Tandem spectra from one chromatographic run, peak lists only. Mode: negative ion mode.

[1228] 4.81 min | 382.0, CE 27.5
350.0|100
349.2|39

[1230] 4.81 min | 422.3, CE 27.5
316.1|100
256.0|22
123.9|19
232.0|16
317.2|14
203.1|5
257.2|4

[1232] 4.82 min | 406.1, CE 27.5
362.3|100
288.1|39
332.2|25

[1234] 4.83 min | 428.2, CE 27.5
354.3|100
265.1|75
384.3|32
385.3|13
327.2|12
409.3|11
266.1|9
410.3|8
325.1|6
335.3|3

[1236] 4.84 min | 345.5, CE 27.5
281.4|100
282.5|65
280.4|56
325.4|30
326.5|24
324.4|17
283.5|8
327.4|6
271.2|6

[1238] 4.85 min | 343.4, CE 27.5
280.4|100
279.4|69
281.5|51
278.6|37
324.4|35
323.4|23
325.4|20
322.4|12

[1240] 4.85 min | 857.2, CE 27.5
844.5|100
840.5|66
842.2|31
837.8|4
839.8|4

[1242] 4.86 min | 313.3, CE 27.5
251.3|100
295.2|31
252.3|9
296.2|5

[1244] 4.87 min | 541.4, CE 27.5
379.2|100
380.3|27
497.3|8
508.1|7
517.9|5
479.3|4
421.2|4
523.5|3
524.4|3
498.2|3

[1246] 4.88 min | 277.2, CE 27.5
233.1|100
205.1|49
234.2|17
206.1|7
221.2|6

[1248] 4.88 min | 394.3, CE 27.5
376.2|100
265.2|54
128.0|30
350.3|22

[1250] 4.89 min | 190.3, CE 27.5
190.2|100
189.4|13

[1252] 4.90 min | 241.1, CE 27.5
128.9|100
223.1|77
110.9|8
197.2|5
221.2|5
224.1|4
83.1|4
195.1|3

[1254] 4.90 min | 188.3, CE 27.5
169.3|100
159.1|32
125.0|24
143.1|17
145.0|17
128.2|13
141.1|8
115.5|7
170.1|6
143.9|5

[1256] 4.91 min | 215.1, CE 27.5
197.1|100
169.1|34
179.0|7
195.1|5
198.1|4
171.2|3

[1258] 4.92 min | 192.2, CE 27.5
192.2|100
171.2|5

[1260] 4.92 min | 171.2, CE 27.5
171.1|100
127.0|2
153.1|1

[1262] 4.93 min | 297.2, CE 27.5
151.0|100
225.1|43
241.0|4
253.1|4
281.0|4
97.1|3
133.1|3

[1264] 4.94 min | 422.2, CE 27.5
316.1|100
124.0|50
256.1|33
203.0|24
232.1|23
317.3|13
314.3|7
150.9|7
390.1|5
377.3|5

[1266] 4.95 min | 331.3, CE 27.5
313.2|100
314.2|25
273.0|5
331.2|5

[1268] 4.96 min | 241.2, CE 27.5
127.0|100
223.1|40
113.0|30
184.2|28
129.1|14
197.0|9
195.2|5
185.1|5
196.2|5
128.4|5

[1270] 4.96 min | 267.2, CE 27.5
249.1|100
223.1|50
157.1|38
179.0|34
205.0|20
250.0|11
180.9|7
221.4|7
167.1|6
155.0|6

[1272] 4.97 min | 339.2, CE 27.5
277.3|100
265.1|81
321.3|44
278.2|25
322.3|9
183.0|8
283.1|6
295.2|6
237.2|5
221.2|5

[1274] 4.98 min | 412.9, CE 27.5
369.1|100

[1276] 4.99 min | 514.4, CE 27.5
514.3|100
496.4|8
353.2|8
371.3|3
469.1|3
470.1|2
497.4|2
370.4|2
414.7|2
369.4|2

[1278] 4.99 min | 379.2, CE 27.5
236.2|100
143.0|91
235.1|55
343.3|40
335.3|31
303.0|30
360.1|26
122.0|25
180.0|25
334.5|24

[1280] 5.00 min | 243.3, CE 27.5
197.1|100
224.1|32
225.2|22
223.1|19
198.2|18
127.0|16
207.1|14
99.1|8
243.1|6
158.1|6

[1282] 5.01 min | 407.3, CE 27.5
345.3|100
343.3|71
344.4|19
346.4|19
353.3|17
327.4|12
289.2|11
371.3|11
325.2|7
389.4|6

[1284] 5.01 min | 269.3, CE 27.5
251.1|100
169.1|44
197.1|12
252.2|11
171.1|5
223.1|5

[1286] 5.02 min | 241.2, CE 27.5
223.1|100
224.1|24
157.0|22
197.1|20
82.9|14
141.1|11
139.1|7
225.0|7

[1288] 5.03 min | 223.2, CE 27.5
141.1|100
96.0|18
124.0|10
205.1|7
223.1|4
195.2|4

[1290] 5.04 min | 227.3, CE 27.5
209.1|100
183.0|96
181.2|55
127.0|50
184.3|11
210.2|9
208.4|9
211.9|8
99.1|4
227.0|3

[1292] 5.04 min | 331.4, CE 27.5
313.3|100
314.3|24
331.3|5

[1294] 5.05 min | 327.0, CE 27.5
295.2|100
265.1|95
309.1|51
296.2|13
283.3|11
269.1|9
310.3|8
251.2|6
183.2|5
213.2|5

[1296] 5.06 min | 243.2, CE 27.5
197.1|100
141.1|15
225.2|12
223.1|9
207.2|8
198.1|6
85.0|4
199.1|3

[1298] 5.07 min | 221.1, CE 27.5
177.2|100
203.1|9
123.0|5

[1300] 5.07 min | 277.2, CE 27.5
233.2|100
205.1|62

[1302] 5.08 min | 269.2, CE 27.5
251.2|100
225.2|67
157.1|43
139.1|22
141.2|21
226.2|9
140.5|8
155.2|8
127.1|7
269.3|7

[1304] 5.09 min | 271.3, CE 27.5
253.2|100
225.2|69
252.3|26
211.3|22
226.3|22
254.2|18
183.2|6
269.3|6
140.0|5
227.2|5

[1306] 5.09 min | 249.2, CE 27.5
205.2|100
206.1|7

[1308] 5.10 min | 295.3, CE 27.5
277.2|100
185.0|55
278.2|21
237.2|10
189.0|9
251.2|8
223.0|8
186.1|5
276.3|4
209.1|4

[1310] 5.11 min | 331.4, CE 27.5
313.3|100
314.3|17
331.2|4

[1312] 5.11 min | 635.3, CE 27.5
407.2|100
481.3|27
543.2|15
408.3|12
307.0|10
463.3|9
381.2|4
482.3|4

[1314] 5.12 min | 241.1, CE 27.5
141.0|100

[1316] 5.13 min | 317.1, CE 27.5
273.0|100

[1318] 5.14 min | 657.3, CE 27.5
481.3|100
565.2|49
329.0|46
245.0|35
482.3|20
566.3|11
253.2|11
403.1|7
330.0|4
380.9|4

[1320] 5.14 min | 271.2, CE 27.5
253.2|100
225.2|80
226.2|18
127.0|17
254.2|16
141.2|4
269.2|3

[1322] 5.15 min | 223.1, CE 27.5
205.1|100
223.2|38
179.2|4
203.1|4

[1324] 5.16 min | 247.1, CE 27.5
203.1|100
149.1|10
229.2|3

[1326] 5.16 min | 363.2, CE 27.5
319.3|100
345.4|64
327.2|32
295.1|24
318.3|21
344.7|20
300.9|15
317.1|12
346.4|10
294.4|10

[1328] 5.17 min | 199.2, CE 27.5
199.2|100
181.2|1

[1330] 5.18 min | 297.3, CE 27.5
185.1|100
279.2|47
280.2|8
186.1|7
169.0|4

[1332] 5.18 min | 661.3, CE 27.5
433.3|100
507.3|23
434.3|17
569.2|13
489.2|11
245.0|7
307.0|6
490.3|4
508.2|4
570.3|3

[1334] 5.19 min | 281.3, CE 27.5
263.2|100
281.3|69
206.9|69
163.1|40
264.2|22
237.2|20
262.2|12
251.3|9
246.8|7
206.2|6

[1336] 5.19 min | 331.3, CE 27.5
313.2|100
314.2|23
331.3|5

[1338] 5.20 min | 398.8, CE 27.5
370.1|100
371.2|18
354.2|13
340.3|11
369.4|10
355.3|9
356.1|8
342.1|7
288.1|6
397.1|6

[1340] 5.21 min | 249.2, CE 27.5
205.3|100
231.2|17
204.7|7
151.1|5

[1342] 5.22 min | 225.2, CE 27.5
225.2|100
207.1|6

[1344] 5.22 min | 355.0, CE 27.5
297.2|100
337.2|13
311.0|11
327.3|10
312.1|8
198.9|7
323.3|4
336.1|3
293.1|3

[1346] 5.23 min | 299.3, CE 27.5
281.3|100
254.3|64
253.2|56
184.0|35
185.0|28
182.9|27
282.3|18
297.5|14
299.1|10
139.1|9

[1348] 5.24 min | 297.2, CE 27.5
183.0|100
253.2|76
184.0|70
297.1|31
155.1|19
139.0|16
254.3|14
233.2|12
198.0|8
279.3|8

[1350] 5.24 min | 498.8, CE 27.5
425.3|100
249.2|40
426.3|34
454.3|26
481.6|24
439.4|13
480.6|12
437.3|11
479.4|10
453.3|9

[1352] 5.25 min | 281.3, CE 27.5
281.3|100
263.3|62
264.2|15
237.0|14
96.9|10
195.0|6
181.2|6
262.4|6
213.2|5
244.8|5

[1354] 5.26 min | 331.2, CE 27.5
313.3|100
314.3|22
331.3|4

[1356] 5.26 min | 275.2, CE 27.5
231.3|100
177.2|11
257.2|6

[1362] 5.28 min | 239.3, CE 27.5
239.2|100
221.1|15
222.2|4
111.2|1
82.9|1

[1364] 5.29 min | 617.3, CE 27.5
437.2|100
301.3|88
315.0|70
241.1|38
257.3|29
438.2|19
302.3|16
316.0|6
222.9|5
258.2|3

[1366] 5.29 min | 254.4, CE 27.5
254.3|100
234.4|23
237.9|23
235.3|6
233.3|3
209.4|2
236.2|2
161.0|2
194.9|1
239.2|1

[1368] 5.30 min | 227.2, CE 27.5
227.2|100
209.2|3

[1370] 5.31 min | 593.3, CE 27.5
277.2|100
413.2|70
315.0|53
241.0|42
278.3|17
414.2|10
316.2|4
223.1|3

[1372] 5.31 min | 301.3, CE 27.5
257.2|100
203.2|4
283.2|3

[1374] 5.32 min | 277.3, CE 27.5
233.2|100
259.1|34
234.2|9
179.1|8
257.3|6
260.2|6
275.3|4

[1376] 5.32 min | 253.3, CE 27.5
253.2|100
235.2|19
236.3|2
111.0|1
238.1|1

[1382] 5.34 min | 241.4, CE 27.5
241.2|100
223.2|7
224.2|1
150.9|1

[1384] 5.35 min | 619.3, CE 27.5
303.2|100
439.2|65
315.1|56
241.1|36
304.2|17
440.3|13
259.3|8
316.1|6
223.0|4

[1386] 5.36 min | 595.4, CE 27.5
279.2|100
415.2|76
315.0|56
241.0|42
280.2|17
416.2|12
223.0|5

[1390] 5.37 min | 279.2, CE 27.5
261.2|100
262.2|17
279.0|4
259.3|3

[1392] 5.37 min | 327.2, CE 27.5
283.2|100
191.2|9

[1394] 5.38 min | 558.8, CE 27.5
427.3|100
428.4|11
279.4|4

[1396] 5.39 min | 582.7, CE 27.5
279.3|100
280.2|18

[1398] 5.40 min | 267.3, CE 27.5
267.2|100
249.2|37
250.3|4
183.3|3
247.3|2
98.3|2
248.2|2
95.2|1

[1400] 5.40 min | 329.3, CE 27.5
285.2|100
231.2|7
311.2|5
251.2|3

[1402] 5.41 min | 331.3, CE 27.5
313.2|100
286.3|75
314.2|22
287.3|9
285.5|8
232.2|6
331.2|4

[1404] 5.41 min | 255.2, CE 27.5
255.2|100
237.2|12
238.1|1
226.0|1

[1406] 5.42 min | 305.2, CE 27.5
261.3|100
287.2|27
303.3|6
285.3|5
207.2|4
288.3|4

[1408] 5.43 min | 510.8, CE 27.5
282.9|100
493.5|47
479.5|38
467.6|35
227.1|34
271.2|25
423.4|22
308.4|21
281.2|21
298.0|20

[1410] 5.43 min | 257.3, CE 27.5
257.4|100
238.2|67
239.2|11

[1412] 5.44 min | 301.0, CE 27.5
257.2|100
273.2|46
283.2|43
227.1|39
269.2|38
254.2|31
282.3|31
226.4|28
237.3|19
187.2|19

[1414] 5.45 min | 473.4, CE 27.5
473.3|100
457.3|79
205.1|60
458.3|60
267.1|17
443.3|11
459.4|10
206.2|9
444.3|4
416.2|4

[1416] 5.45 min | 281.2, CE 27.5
281.2|100
263.2|98
264.3|22
261.2|7
97.1|3

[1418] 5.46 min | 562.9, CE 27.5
325.4|100
297.2|96
429.5|77
430.4|44
519.6|40
428.3|36
431.3|35
543.5|31
533.5|29
489.4|22

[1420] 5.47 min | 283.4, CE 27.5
264.2|100
283.1|13
265.2|5
154.9|4
83.3|4
266.4|3

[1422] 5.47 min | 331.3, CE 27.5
313.3|100
314.3|18
331.3|3
287.4|3

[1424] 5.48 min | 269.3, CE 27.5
269.2|100
251.2|31
252.1|4
250.5|1

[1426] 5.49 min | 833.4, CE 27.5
553.3|100
391.2|52
255.2|41
577.4|22
571.3|22
699.6|20
279.2|19
554.3|19
241.0|16
297.2|14

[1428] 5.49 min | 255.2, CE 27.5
255.2|100
237.2|19
238.9|2
211.3|1
207.0|1
181.3|1
238.2|1
184.9|1
229.2|1
228.1|1

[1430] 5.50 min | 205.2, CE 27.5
205.1|100
189.0|5
190.1|1

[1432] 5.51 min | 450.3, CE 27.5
253.1|100
254.2|14

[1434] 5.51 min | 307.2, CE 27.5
289.3|100
290.4|21
287.2|6
307.3|4

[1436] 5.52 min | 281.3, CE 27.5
263.2|100
281.4|39
264.4|18
237.1|7
219.6|6
249.2|5
209.3|3
253.3|3

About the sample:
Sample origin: Rattus norvegicus
Instrument: Thermo Q Exactive Orbitrap
Sample: method: negative mode, reversed phase C18-PFP; material: brain tissue; chromatography: Reversed phase; ACE Excel 2 C18-PFP (100 x 2.1mm, 2um)
Title: Cocaine administration and withdrawal
